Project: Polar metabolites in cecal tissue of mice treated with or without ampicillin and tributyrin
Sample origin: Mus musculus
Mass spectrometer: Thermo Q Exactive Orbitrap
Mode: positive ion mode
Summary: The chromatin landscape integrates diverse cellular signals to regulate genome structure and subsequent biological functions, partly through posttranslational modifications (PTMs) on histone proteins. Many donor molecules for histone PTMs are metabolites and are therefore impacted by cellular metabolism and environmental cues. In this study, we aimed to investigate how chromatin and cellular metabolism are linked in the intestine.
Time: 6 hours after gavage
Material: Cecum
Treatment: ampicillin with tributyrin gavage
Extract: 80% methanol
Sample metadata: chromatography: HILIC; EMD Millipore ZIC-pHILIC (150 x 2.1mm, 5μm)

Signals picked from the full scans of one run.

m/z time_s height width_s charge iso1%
768.090 881 1.2e5 14 - -
558.179 881 1.0e5 16 - -
439.105 881 1.0e5 14 1 20
649.106 881 9.5e4 14 1 26
100.076 882 6.2e5 83 - -
83.060 882 6.0e5 26 - -
164.092 882 3.1e5 18 - -
97.028 882 2.4e5 9 - -
291.155 882 9.8e4 14 - -
284.080 882 8.4e4 14 - -
248.160 882 7.9e4 15 - -
492.192 882 1.9e5 18 1 21
689.117 882 1.5e5 16 - -
566.165 882 1.1e5 18 - -
536.218 882 8.3e4 16 - -
242.059 884 4.9e5 18 - -
72.977 884 4.9e5 15 - -
211.071 884 9.2e4 16 - -
281.026 884 7.3e4 11 - -
632.216 884 2.9e5 13 1 25
563.126 884 2.4e5 13 1 17
510.087 884 9.5e4 11 2 38
544.631 884 8.9e4 13 2 84
458.188 884 7.5e4 18 - -
552.115 884 7.1e4 11 - -
70.065 886 7.4e5 9 - -
278.106 886 2.1e5 20 - -
371.229 886 1.9e5 16 - -
218.150 886 1.9e5 18 - -
194.058 886 1.8e5 11 - -
160.073 886 1.7e5 14 - -
241.063 886 1.3e5 20 - -
141.066 886 8.4e4 16 - -
272.089 886 8.3e4 9 - -
228.050 886 7.9e4 20 - -
351.198 886 7.5e4 11 - -
93.055 886 7.1e4 13 - -
272.135 886 7.1e4 18 - -
605.288 886 7.8e5 22 2 67
640.202 886 2.5e5 13 1 18
